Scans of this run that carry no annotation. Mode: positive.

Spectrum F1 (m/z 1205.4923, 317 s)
#Mass	norm. int.
720.1744	2.8
719.1683	12.8
718.1725	14.3
717.1678	47.8
716.1669	36.3
715.1650	100.0
714.1626	32.2
713.1594	69.0
682.1998	2.2
681.1991	9.2
680.1924	6.9
679.1931	17.6
678.1868	5.5
677.1816	19.5

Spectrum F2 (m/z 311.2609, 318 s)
#Mass	norm. int.
311.2570	100.0
309.2045	4.1
309.1275	3.9
293.1989	3.5
274.1475	3.7
266.1395	4.6
265.2084	3.2
265.1357	12.9
249.1395	3.0
237.2184	3.0
220.2149	4.7
219.2106	8.7
210.1257	4.9
207.8928	3.2
178.9640	3.5
177.1606	4.6
167.1390	4.2
151.1475	4.3
149.1330	3.5
136.1201	3.6
135.1141	6.6
135.0378	3.5
129.0573	3.8
111.0753	3.1
105.0692	4.0
101.0005	3.3
97.1004	3.1
93.0676	4.1

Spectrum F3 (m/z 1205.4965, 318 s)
#Mass	norm. int.
720.1730	3.4
719.1699	13.4
718.1728	25.0
717.1725	71.8
716.1734	32.8
715.1718	100.0
714.1627	17.5
713.1604	36.9
683.1941	2.1
682.1974	2.4
681.1938	11.4
680.1993	11.1
679.1963	25.9
678.1859	2.6
677.1800	10.0

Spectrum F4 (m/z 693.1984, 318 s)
#Mass	norm. int.
693.1917	100.0
691.1746	12.7
657.2097	6.3
473.1577	4.6
455.1409	7.5
449.2251	5.9
449.1012	5.6
448.7164	4.8
448.2224	14.7
447.7209	18.1
437.1310	5.7
334.0865	8.6
319.1517	7.5
240.0524	5.5
239.0805	5.9
239.0475	15.4
221.0365	5.5
218.1030	8.8
217.0998	39.5
215.0800	6.9
212.0565	4.8
211.0528	39.8
200.0379	23.3
199.0551	4.5
193.0444	11.6
182.0255	16.0
180.0443	6.2
132.0107	10.7

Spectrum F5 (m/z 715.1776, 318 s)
#Mass	norm. int.
715.1715	100.0
713.1604	28.1
683.1931	9.7
681.1960	33.3
680.2014	21.5
679.1987	53.0
678.1727	8.9
677.1885	26.3
638.2114	8.1
637.2098	20.3
636.2085	21.7
635.2063	64.5
634.2100	9.2
633.1938	9.8
619.1992	6.6
617.1907	6.1
593.1713	8.9
592.1680	5.8
579.1688	6.1
577.1557	12.7
575.1460	9.1
548.1874	14.7
535.2828	6.3
471.7323	8.0
464.1043	8.4
463.1039	8.5
435.1100	9.3
433.1299	9.6

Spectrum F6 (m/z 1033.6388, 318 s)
#Mass	norm. int.
546.3275	2.3
545.3145	3.3
545.2413	2.2
544.3169	34.9
543.3129	100.0
539.3004	2.7
538.3032	4.5
537.2946	5.0
515.3073	2.7
514.3063	6.2
513.3025	13.3

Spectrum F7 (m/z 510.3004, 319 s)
#Mass	norm. int.
510.2943	100.0
473.3073	1.5
429.7737	1.7
429.2668	1.6
351.2505	2.7
330.2700	2.9
329.2664	12.0
329.1911	2.1
311.2570	10.2
311.1843	2.9
293.1784	2.6
293.0555	7.6
275.0375	2.7
266.1386	1.8
265.1353	16.8
259.0758	5.2
255.2334	1.4
237.2219	7.1
233.0300	1.8
203.0523	4.9
185.0416	1.4
177.0087	1.6
158.9950	4.0
156.0345	21.4
149.0066	1.5
147.0295	11.3
131.0010	3.1
123.1173	1.6

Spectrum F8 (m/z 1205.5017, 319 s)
#Mass	norm. int.
720.1730	2.8
719.1722	13.5
718.1754	24.2
717.1731	66.0
716.1753	32.8
715.1736	100.0
714.1618	8.1
713.1601	17.5
682.2004	3.1
681.1954	10.9
680.2008	9.4
679.1981	27.1
677.1831	4.0

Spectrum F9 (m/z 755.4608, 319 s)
#Mass	norm. int.
529.2682	6.0
512.2956	8.0
511.7950	7.6
511.2954	19.6
510.7951	57.8
510.2937	100.0
429.7663	3.1
429.2677	7.5
311.2557	4.4
265.1364	20.8

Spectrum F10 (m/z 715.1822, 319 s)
#Mass	norm. int.
715.1732	100.0
713.1594	22.4
683.1904	6.7
682.1896	10.1
681.1993	17.3
681.0878	6.0
680.1967	9.6
679.1976	40.3
678.1819	10.9
677.1800	13.5
637.2073	26.5
636.2114	17.7
635.2028	41.7
634.1937	7.4
633.1885	10.7
601.2123	13.5
592.1843	6.7
577.1608	6.4
576.1569	6.4
549.1937	7.6
548.1927	11.0
518.1431	6.0
513.2952	12.8
464.1129	6.4
463.1207	6.0
449.1340	6.2
433.1279	6.9
278.0598	6.4

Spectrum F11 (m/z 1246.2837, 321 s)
#Mass	norm. int.
1002.1130	2.4
1001.6141	8.0
1001.1060	6.2
1000.6104	8.8
757.4595	2.3
756.4469	11.4
755.9536	26.7
755.4510	24.4
753.2920	2.6
513.2987	2.2
512.7857	2.0
512.2947	4.7
511.7968	5.3
511.2963	13.6
510.7945	50.2
510.2937	100.0
509.2888	2.1
311.2581	3.6

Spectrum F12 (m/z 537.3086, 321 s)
#Mass	norm. int.
534.3420	28.0
515.2722	100.0
499.2849	28.0
497.2561	64.0
478.1615	31.3
453.7518	36.7
430.2830	31.3
378.2423	28.7
371.2531	26.7
361.1903	28.0
354.2279	26.7
351.2098	28.7
342.2739	30.7
342.2338	27.3
340.2117	32.0
335.2081	25.3
321.2005	25.3
309.2359	26.7
309.1869	55.4
291.1847	26.7
281.1583	25.3
267.1534	30.7
245.1109	30.0
210.2208	30.0
197.0301	32.7
185.0374	29.4
177.1315	30.7
175.0186	27.3

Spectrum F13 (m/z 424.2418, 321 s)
#Mass	norm. int.
424.2358	74.4
422.2862	4.3
421.7343	4.7
421.3460	3.8
398.3050	4.0
395.1969	3.6
392.2585	4.3
391.7502	3.7
391.2609	4.8
390.2589	33.8
389.3195	6.0
389.2622	29.4
388.2589	100.0
370.2479	10.2
357.2031	4.0
356.2386	5.7
353.2867	4.3
352.2855	4.5
330.1078	5.0
320.2585	7.0
271.1108	4.0
265.1370	3.9
264.1269	4.6
182.0605	4.0
154.0832	5.2
120.1016	3.9
116.0680	4.5
102.0885	10.3

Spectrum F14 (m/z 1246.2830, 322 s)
#Mass	norm. int.
1001.5988	4.0
1001.1164	5.5
1000.6049	3.3
756.9573	3.2
756.4531	11.4
755.9532	18.6
755.4487	21.5
512.7930	2.3
512.2862	7.0
511.7970	7.3
511.2950	13.8
510.7953	60.3
510.2943	100.0

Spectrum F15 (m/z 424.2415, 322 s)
#Mass	norm. int.
424.2354	60.8
417.2256	4.4
413.7569	4.5
392.1954	6.3
391.2590	7.6
390.2572	35.2
389.2621	28.2
388.3500	5.1
388.2598	100.0
377.2172	4.0
372.2431	6.3
370.2619	5.1
358.2244	8.6
357.2398	6.7
356.2311	3.8
353.2792	4.3
320.2523	3.9
309.2079	4.4
308.1972	3.5
248.0756	5.1
237.0870	4.1
187.1253	4.2
133.0583	3.8
121.1070	4.2
121.0632	3.7
120.0983	4.3
107.0863	4.1
102.0884	9.8

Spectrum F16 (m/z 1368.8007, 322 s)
#Mass	norm. int.
881.4742	7.4
880.4714	16.1
879.4732	65.7
878.4709	100.0
806.4608	2.3

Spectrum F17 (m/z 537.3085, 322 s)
#Mass	norm. int.
537.3017	100.0
534.8021	4.1
533.8819	4.3
520.2154	4.3
516.2798	8.2
515.2817	12.8
499.2804	4.6
497.7961	4.0
398.1858	4.1
385.2888	4.0
373.2329	6.7
354.2750	6.7
353.2193	4.9
352.7407	5.1
345.2264	4.9
343.2139	4.5
335.2151	5.1
311.1955	4.3
309.2043	5.7
285.0865	6.2
271.1665	4.0
269.1513	4.7
250.9964	5.3
243.1193	4.1
235.0869	4.4
213.0235	4.3
137.1273	4.4
114.0973	4.1

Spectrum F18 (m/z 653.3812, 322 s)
#Mass	norm. int.
634.2860	11.0
577.1968	8.9
576.2646	12.3
575.2726	9.7
510.7857	8.9
510.2962	21.2
503.1972	8.2
473.3054	13.0
448.2358	7.8
330.2689	27.0
329.2672	100.0
312.2596	27.6
311.2552	58.8
310.7427	8.2
293.0626	10.8
266.1426	10.2
265.1386	15.8
238.2220	23.8
237.2189	51.6
220.2134	8.2
219.2076	16.8
164.1470	8.9
163.0560	13.8
162.0753	8.8
151.1498	8.4
121.0994	10.6
109.0976	8.6
93.0042	8.6

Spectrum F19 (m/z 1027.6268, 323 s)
#Mass	norm. int.
543.3119	17.6
539.3083	3.4
538.3057	28.9
537.3012	100.0
536.2877	3.5
535.2834	8.8
533.2903	3.4
516.2914	2.3
515.2798	8.8
514.3048	6.2
513.3015	25.5
497.2676	2.2
371.2318	2.5
259.0754	2.5

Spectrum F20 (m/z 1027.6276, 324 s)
#Mass	norm. int.
1025.6022	4.2
1007.5895	2.3
543.3102	23.9
539.3071	8.5
538.3060	27.2
537.7974	2.1
537.7131	2.1
537.5402	2.0
537.3028	100.0
536.2885	5.9
535.2815	19.7
534.2845	4.5
533.2874	9.8
516.2820	8.6
515.2804	9.6
514.3045	8.2
513.3031	30.5
497.2668	2.6
424.2234	2.4
373.2264	2.5
369.1510	2.1
343.2216	2.0
325.1996	2.2
299.0710	3.0
259.0800	2.8
144.9626	2.2

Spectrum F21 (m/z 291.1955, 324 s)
#Mass	norm. int.
289.1033	63.1
274.1410	87.7
272.1673	70.1
271.0422	61.4
242.1336	63.1
237.2159	87.7
234.9895	70.1
231.0429	78.9
230.0849	100.0
219.8992	66.7
192.9724	66.7
182.9803	77.2
178.9694	91.2
174.9661	63.1
172.9908	75.5
172.9710	89.4
170.9716	61.4
164.9846	61.4
155.0087	70.1
152.1451	75.5
149.1380	63.1
146.9825	89.4
144.9530	96.5
142.9495	82.5
137.0925	66.7
137.0179	84.2

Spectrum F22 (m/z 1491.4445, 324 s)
#Mass	norm. int.
1246.7981	7.8
1246.0392	8.3
1051.0410	7.6
1008.4490	8.7
1002.1035	9.4
1001.6136	10.0
1001.1096	22.2
1000.6095	22.2
879.4802	10.5
767.5041	7.4
763.4346	7.4
761.8407	7.8
755.9559	12.8
755.4430	13.5
754.4423	7.6
560.1396	8.1
529.2843	9.1
515.2797	10.0
513.3000	27.2
511.7981	21.1
511.2986	45.5
510.7938	95.4
510.3922	7.6
510.3517	10.9
510.2929	100.0
503.7827	7.6
491.3238	13.9
329.2660	13.3

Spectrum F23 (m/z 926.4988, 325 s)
#Mass	norm. int.
926.4901	100.0
924.4597	12.7
924.0187	9.5
923.4738	11.9
923.0112	13.5
922.0051	31.0
847.4836	9.2
834.5077	7.1
813.4263	9.7
811.4547	8.3
791.9906	9.0
705.3973	7.5
630.3329	7.6
607.2590	8.9
544.6930	9.8
513.3032	25.1
493.2998	7.0
437.1919	11.3
435.2143	8.6
424.2231	7.1
369.2005	7.0
325.1651	7.0
311.1413	8.3
301.2107	7.1
247.9190	7.8
211.1685	7.0
150.0898	8.3
129.1093	7.6

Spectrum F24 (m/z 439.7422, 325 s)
#Mass	norm. int.
439.7375	100.0
437.1821	13.5
431.1836	8.2
430.7350	11.6
422.2291	13.4
421.3625	8.6
420.2886	10.8
419.2924	11.3
417.2096	8.0
399.7364	8.8
398.3170	7.3
397.2078	9.1
376.1956	15.0
347.1559	9.8
296.0858	8.2
287.1403	7.8
266.1622	7.2
265.1492	17.8
256.0894	10.6
244.1633	7.3
234.1085	11.9
218.0641	8.2
213.1515	7.3
209.1142	7.3
180.0474	14.4
150.0922	7.8
146.0910	9.0
138.0490	11.6

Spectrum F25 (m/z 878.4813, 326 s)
#Mass	norm. int.
878.4711	100.0
809.4704	0.5
808.4729	2.0
807.4688	7.4
806.4670	14.7
778.4727	0.6
777.4653	0.6
725.3381	1.6
724.3318	2.6
706.3204	0.8
698.3365	0.5
690.3424	1.2
653.3307	0.8
652.3290	1.7
611.2723	0.5
610.2728	1.9
609.2703	3.7
591.2610	0.5
575.2828	1.3
537.2636	0.7
513.3045	0.5
482.1650	0.6
460.1853	0.5
428.1583	0.6

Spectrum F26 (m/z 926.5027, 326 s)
#Mass	norm. int.
926.4908	100.0
924.0067	10.0
923.4699	10.0
923.0146	18.5
922.5003	9.6
922.0049	27.4
882.4598	9.1
864.4653	11.6
841.4534	13.9
832.4799	13.5
811.4183	15.2
690.3912	9.4
630.3167	8.7
598.1313	9.6
550.3092	11.5
514.2997	20.0
513.3021	69.7
487.3360	8.5
438.1897	12.9
437.1912	26.2
434.2928	8.9
370.6512	10.7
366.6920	10.5
364.1527	10.0
339.0818	9.8
306.1112	8.7
243.1658	11.6
205.1041	11.5

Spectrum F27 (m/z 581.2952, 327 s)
#Mass	norm. int.
578.2827	6.0
536.2874	11.1
535.2919	16.6
531.7593	8.9
530.2550	5.8
516.3277	6.1
515.3073	13.5
514.3857	7.2
514.3057	35.5
513.3002	100.0
512.4365	5.8
509.5481	8.0
439.7350	6.0
403.1178	6.0
375.2444	6.1
341.0638	6.1
339.2614	11.0
332.6548	8.9
332.1976	7.2
311.2657	8.2
311.1884	7.1
309.2008	6.8
299.1975	7.4
271.1173	7.2
246.1108	5.8
181.0602	7.5
136.1153	6.9
50.9926	10.4

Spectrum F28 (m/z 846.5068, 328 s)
#Mass	norm. int.
846.4968	100.0
844.4735	13.4
778.4591	12.7
694.8545	8.5
693.3565	9.8
692.3575	19.3
692.2966	8.5
597.2999	9.9
579.2890	13.8
577.2985	24.5
570.1707	9.4
515.3067	11.8
513.2971	34.4
504.3414	9.2
450.2233	9.2
446.2034	9.8
407.2970	10.7
357.1457	20.3
318.1937	9.4
313.1229	11.8
309.2012	9.8
300.1445	8.8
265.1470	9.8
214.1582	9.6
186.1330	10.3
182.0849	9.9
180.0441	11.2
116.1003	10.9

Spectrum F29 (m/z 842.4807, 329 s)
#Mass	norm. int.
842.4757	100.0
824.4402	57.0
758.3454	42.1
693.3358	44.8
692.3669	55.1
683.3965	47.7
577.2937	85.1
559.2827	52.3
513.2913	72.9
501.9574	43.9
457.1248	49.5
440.7086	48.6
438.2426	51.4
397.3112	58.0
366.1438	43.9
357.1400	44.8
329.1339	46.7
293.0549	56.1
290.1839	42.1
270.2033	43.0
270.1321	43.0
249.1209	46.7
243.1134	45.8
199.1480	43.9
180.0441	70.1
171.1513	46.7
156.0994	54.2
100.1104	43.0

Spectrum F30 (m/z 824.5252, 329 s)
#Mass	norm. int.
824.5169	100.0
822.4449	14.9
822.3275	3.3
592.3957	3.0
582.3532	5.4
580.2640	4.2
579.2490	3.0
555.3178	7.6
514.3085	3.4
513.3009	5.1
498.3012	5.3
497.3001	8.5
482.3714	3.1
479.2924	3.3
469.3018	6.7
428.7474	3.6
428.2160	11.8
412.1636	3.2
397.3035	5.7
356.1645	3.3
337.2451	3.3
311.1736	2.9
270.2046	6.4
265.1342	3.1
264.1196	3.9
243.1687	8.9
156.1028	7.3
128.1033	5.8

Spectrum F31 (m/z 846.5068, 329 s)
#Mass	norm. int.
846.4982	100.0
843.5187	6.5
843.4725	11.5
842.5103	11.6
774.9445	6.3
693.3720	7.1
692.3641	16.8
680.3772	5.8
623.2972	5.5
604.3058	6.1
578.3007	11.2
577.2881	15.3
566.2947	6.4
521.2700	6.8
514.3018	10.5
513.3044	11.0
497.2392	5.7
471.3753	7.1
397.0078	6.6
396.1893	7.3
357.1445	7.0
311.1293	5.5
206.0690	7.1
189.1239	6.0
182.1206	5.5
180.0500	6.4
156.1011	5.4
128.1005	5.4

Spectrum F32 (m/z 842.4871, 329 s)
#Mass	norm. int.
839.4585	38.6
731.4374	27.5
694.8392	27.5
692.3652	100.0
656.2770	30.7
602.8145	34.7
600.7881	33.4
600.3076	28.1
578.3038	49.7
577.2913	59.5
471.3580	28.8
466.2298	27.5
461.0314	28.8
445.1532	27.5
374.1894	37.3
357.2864	37.9
357.1424	39.9
353.2050	30.1
343.1665	29.4
338.1997	32.0
292.0961	27.5
243.1756	27.5
232.0941	32.0
213.1598	27.5
180.0498	54.3
158.9948	53.6
154.0661	28.1
128.1192	28.8

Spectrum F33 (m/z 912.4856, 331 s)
#Mass	norm. int.
912.4729	100.0
910.4952	13.3
908.4965	9.1
869.4602	7.9
864.4086	6.2
842.5312	6.7
832.4794	8.5
818.4607	9.8
802.4833	8.0
672.4311	7.1
672.2969	5.9
666.7966	9.1
595.3096	7.9
592.2808	7.0
537.2911	6.4
514.3054	12.4
513.3033	33.6
510.7985	8.1
493.2979	7.0
492.2502	8.0
485.2650	6.7
452.2188	5.9
426.2585	7.6
367.1653	14.6
353.2085	6.3
298.1410	6.2
229.1711	6.7
208.0594	5.9

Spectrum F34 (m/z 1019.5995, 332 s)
#Mass	norm. int.
1005.5868	16.3
775.4200	6.2
774.9273	11.2
774.4351	5.7
770.9518	6.5
765.4641	5.4
536.2919	5.1
535.2813	18.0
533.2812	5.6
532.2687	5.2
531.2765	18.7
530.2768	38.3
529.7791	5.6
529.2770	100.0
527.3015	7.7
525.7981	7.5
515.2715	6.7
514.3026	22.9
513.3017	27.8
511.2569	5.9
391.2493	5.9
354.1926	6.5
353.2381	5.6
329.2650	13.3
293.0489	8.5
275.0400	7.3
237.2280	6.0
158.9954	6.9

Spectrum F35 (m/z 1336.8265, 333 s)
#Mass	norm. int.
1047.5780	3.1
879.4728	3.1
851.5013	4.3
851.4423	5.1
850.4691	9.5
849.4618	4.7
849.3994	4.5
848.5087	14.9
848.4709	18.7
847.4914	49.2
846.4962	100.0
845.3206	3.6
844.4008	3.2
843.4710	5.6
842.4380	7.4
841.4371	6.7
801.8906	3.0
731.2519	3.2
603.2437	3.1
515.3288	4.1
514.3035	5.2
513.3008	26.4
510.2853	3.1
469.2509	3.6
392.2428	3.2
357.1466	6.8
355.1522	3.6
101.8604	3.0

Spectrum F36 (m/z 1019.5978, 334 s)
#Mass	norm. int.
1019.5981	14.0
1005.6332	5.9
535.2829	25.6
533.2797	8.5
532.2828	10.1
531.2747	10.4
530.2826	18.2
529.2758	100.0
526.3109	8.1
525.7999	8.1
525.2986	8.9
514.3106	6.2
513.3035	24.6
511.2659	5.6
391.2412	9.1
380.2113	7.8
373.2254	9.5
367.2233	5.4
339.2102	5.4
314.1201	5.6
293.1136	5.5
293.0480	13.8
280.1380	5.7
275.0416	5.3
259.0856	7.1
237.2219	7.9
158.9948	9.6
112.9923	5.8

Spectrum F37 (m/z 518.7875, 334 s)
#Mass	norm. int.
518.7852	47.1
516.3115	100.0
515.3095	68.4
510.5011	10.3
498.9915	9.3
474.3068	10.1
473.3055	19.3
470.1870	8.6
448.2486	12.9
437.2534	15.9
383.1777	17.0
382.1831	8.6
341.2646	10.5
329.2700	11.6
327.1599	11.2
312.2585	8.6
311.2556	28.2
309.1518	28.0
291.0183	9.0
273.1234	12.7
264.1107	9.0
237.2193	28.2
229.2040	8.8
219.2156	9.2
186.9674	11.0
149.1281	8.4
136.0666	9.7
123.1173	8.4

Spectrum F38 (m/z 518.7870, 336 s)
#Mass	norm. int.
518.7905	15.6
516.3149	60.0
516.2114	8.1
515.3078	100.0
505.2491	7.2
473.3061	7.4
441.7578	7.4
439.7605	8.0
437.7569	11.6
437.2522	11.5
391.1622	7.5
342.2646	8.1
341.2776	9.9
329.2636	14.4
328.1622	8.0
327.1597	14.7
327.0342	8.7
311.2545	16.9
311.0518	7.7
310.1559	10.3
309.1519	24.2
307.1308	9.3
237.2239	9.7
217.1922	8.8
206.9899	9.3
174.9667	7.4
121.1027	6.9
95.0857	9.0

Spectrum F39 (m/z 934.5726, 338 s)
#Mass	norm. int.
932.4500	3.8
931.4766	4.7
931.4262	5.4
930.4506	3.4
516.2988	2.5
515.3118	10.2
514.3047	35.5
514.1946	2.8
513.3026	100.0
510.2953	2.4
470.3742	2.6
464.1909	2.4
450.3040	2.5
447.3679	2.4
447.2521	3.6
446.2467	6.8
445.2550	5.1
444.2477	19.3
440.7299	2.4
435.7758	2.4
425.1673	2.4
397.2182	2.5
314.1913	2.4
248.1231	2.6
239.1046	4.6
238.1012	7.0
197.0980	2.6
166.0834	3.3

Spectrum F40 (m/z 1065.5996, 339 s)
#Mass	norm. int.
1025.6165	16.4
1021.5867	22.4
1020.5864	36.8
1019.5792	37.0
581.2881	23.4
578.2188	10.6
576.2770	21.2
575.2744	62.6
531.2588	19.2
530.2662	21.6
529.2692	100.0
514.3080	10.4
513.3043	54.2
510.3088	10.6
473.2374	18.2
354.1959	17.8
353.1979	21.8
329.2040	25.2
315.0809	10.8
311.1916	10.4
293.1825	14.8
293.0495	32.4
275.0438	28.6
259.0775	11.2
220.0205	13.6
215.0321	11.4
201.0120	10.6
158.9968	16.8

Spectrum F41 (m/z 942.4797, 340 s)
#Mass	norm. int.
942.4667	100.0
897.4708	6.2
896.4771	13.9
881.4804	7.3
880.4801	13.5
879.4718	39.0
878.5758	5.7
878.4689	68.3
861.4706	6.5
860.4481	8.8
833.4675	6.6
831.4740	5.1
764.4063	6.5
763.4078	8.1
516.1768	8.6
513.3038	15.2
489.3385	5.4
471.3643	7.2
457.7144	6.2
448.2486	7.5
448.2116	7.1
447.2485	6.1
446.2444	6.3
426.2371	6.0
396.2232	5.0
205.1645	5.1
197.1059	5.2
182.1254	5.0

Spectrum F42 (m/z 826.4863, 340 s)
#Mass	norm. int.
826.4778	100.0
566.2987	10.3
557.2809	19.8
513.3022	8.3
483.3561	7.3
481.2525	7.7
442.1797	8.3
432.1821	7.0
431.1890	10.1
430.1794	29.1
398.3093	9.7
397.3025	36.7
371.2859	6.6
359.1422	10.4
347.1255	6.9
346.1223	7.5
345.1220	17.8
317.1265	13.0
270.2057	11.5
243.1683	19.4
213.1616	7.9
183.0616	7.9
182.0607	7.0
156.1005	10.2
155.1409	12.3
147.0431	6.8
128.1038	8.7
116.0709	16.6

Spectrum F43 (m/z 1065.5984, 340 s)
#Mass	norm. int.
1021.5881	25.8
1020.5885	30.4
1019.5784	44.4
820.3658	10.7
581.2906	14.0
577.3217	13.1
576.2737	56.7
575.2759	70.2
572.7862	12.0
535.2742	13.5
530.2712	18.7
529.2693	99.3
514.3068	17.3
513.3000	100.0
413.2156	10.7
395.2164	12.2
368.2267	12.2
367.2190	13.3
353.1966	46.0
311.0616	28.4
294.0570	18.0
293.1791	24.7
293.0550	15.3
276.0483	10.9
275.0445	38.5
219.0125	16.0
177.0062	11.6
158.9929	12.0

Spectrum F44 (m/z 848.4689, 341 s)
#Mass	norm. int.
848.4601	100.0
846.4975	2.8
845.4868	3.2
844.5101	2.3
777.4321	2.3
697.3187	3.0
696.3112	2.9
695.3270	9.4
694.3269	17.2
599.2774	3.3
597.2687	2.6
581.2638	3.9
580.2675	6.7
579.2613	16.9
524.2346	3.5
523.2610	2.3
514.2956	3.1
513.2979	4.0
470.1757	2.9
452.1497	3.2
428.2429	3.0
426.2468	2.5
398.1496	5.8
367.1124	2.2
345.1147	2.9
331.1763	2.9
229.1564	2.5
193.1497	2.5

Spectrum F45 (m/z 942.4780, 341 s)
#Mass	norm. int.
942.4705	87.9
897.4805	13.3
896.4770	16.8
881.4739	19.8
880.4692	16.4
879.4705	54.2
878.4698	100.0
860.4533	8.6
848.5259	8.1
846.5099	16.1
834.4899	10.6
833.4853	20.9
805.4910	10.0
766.5850	8.8
764.4030	13.8
763.3993	13.5
746.3986	8.8
701.2870	8.6
515.3050	11.8
514.3012	16.8
513.3007	16.1
511.3212	9.0
457.7343	10.5
456.7276	14.1
442.1980	8.5
426.2551	8.3
392.1847	8.6
360.2462	9.1

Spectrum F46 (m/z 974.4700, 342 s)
#Mass	norm. int.
974.4582	46.2
709.3495	8.7
563.2681	8.9
514.3088	10.8
513.3013	56.1
513.0645	8.9
510.7939	10.2
510.2955	18.7
488.2896	41.6
488.2386	9.4
487.2881	100.0
481.2120	14.3
479.7134	22.7
462.1694	10.6
451.2170	8.7
372.2634	8.9
372.1789	8.5
336.1607	9.1
329.2647	44.9
317.2576	9.2
311.2582	12.9
265.1377	12.9
252.1168	11.9
238.2260	11.0
237.2190	39.7
219.2134	10.4
219.0196	8.5
121.0986	14.5

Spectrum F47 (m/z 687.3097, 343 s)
#Mass	norm. int.
687.3017	100.0
670.2942	11.0
669.2923	12.5
641.2957	10.1
627.2844	13.2
609.2576	12.4
601.2891	10.7
599.7151	7.7
583.2905	14.1
575.2769	10.1
572.2638	8.6
569.2871	9.3
567.2849	7.7
538.2493	8.1
537.2475	19.1
513.2936	11.0
501.2308	8.6
500.2385	10.7
499.2267	12.0
446.7291	9.3
442.7657	7.9
441.2137	9.6
440.7070	9.6
439.7234	7.7
371.1461	9.1
255.2017	9.4
213.0906	9.1
178.0547	7.9

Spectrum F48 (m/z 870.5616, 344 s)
#Mass	norm. int.
870.5554	100.0
868.4370	7.9
866.4561	14.4
823.1838	6.2
810.7877	6.5
713.4830	8.9
623.7520	6.4
527.2719	6.1
461.2758	10.1
460.2780	10.6
428.2465	6.9
401.1070	5.8
400.1110	5.6
397.3013	6.0
393.1584	5.6
371.1985	11.7
356.1061	6.4
353.2023	5.7
334.1272	5.8
308.2571	6.2
306.1655	7.1
287.1474	5.7
286.1411	6.1
264.1208	8.9
233.1960	5.8
196.0370	6.0
182.1521	5.7
156.0966	5.7

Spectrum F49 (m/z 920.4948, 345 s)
#Mass	norm. int.
920.4910	82.3
918.6309	65.8
856.4926	74.7
849.4512	78.5
832.4893	70.9
819.6927	65.8
756.9489	65.8
648.5092	83.5
558.3373	65.8
525.2766	63.3
515.3330	68.4
513.3077	100.0
495.1759	62.0
491.1185	63.3
460.1876	63.3
455.9726	60.7
357.1623	60.7
356.1638	88.6
327.2433	64.6
325.2624	81.0
325.1583	67.1
247.9381	69.6
179.1453	73.4
166.0397	78.5
156.1012	72.2
150.0875	77.2
128.1076	68.4
114.0613	77.2

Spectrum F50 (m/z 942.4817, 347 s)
#Mass	norm. int.
942.4741	100.0
940.5042	70.9
939.4977	13.3
923.9594	8.1
898.4868	9.2
897.4838	15.6
896.4826	25.9
879.4719	20.1
878.4696	20.8
848.4955	15.3
847.4966	10.4
846.4810	13.4
833.4991	13.6
776.4581	11.5
738.3424	8.8
732.4269	13.0
704.4159	9.2
700.8668	8.2
699.7955	9.6
693.8924	14.9
584.2532	8.2
540.7479	7.9
514.3014	11.1
513.3079	25.4
424.0844	7.9
417.2508	7.9
380.0877	7.7
276.1717	10.1

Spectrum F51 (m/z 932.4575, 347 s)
#Mass	norm. int.
932.4465	100.0
930.4349	10.0
929.4796	29.0
928.4858	20.0
870.5761	10.0
853.4675	9.3
852.4561	8.8
844.3933	12.6
843.3923	27.8
821.3747	7.6
731.4326	8.1
690.3032	7.6
667.4242	7.6
601.3494	7.6
579.3181	8.3
578.3018	18.4
577.2986	29.0
572.1974	7.9
514.3036	8.1
513.3047	16.9
501.0752	7.9
498.1701	12.8
481.1177	8.3
451.1278	8.4
443.7559	8.8
287.1542	7.9
249.1336	8.3
234.0266	7.8

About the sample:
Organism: Cyanobacteria
Mass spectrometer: maXis
Preparation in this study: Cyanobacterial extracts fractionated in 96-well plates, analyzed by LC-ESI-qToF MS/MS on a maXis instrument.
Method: LC-ESI-qToF MS/MS, maXis
Dataset: Cyanobacteria
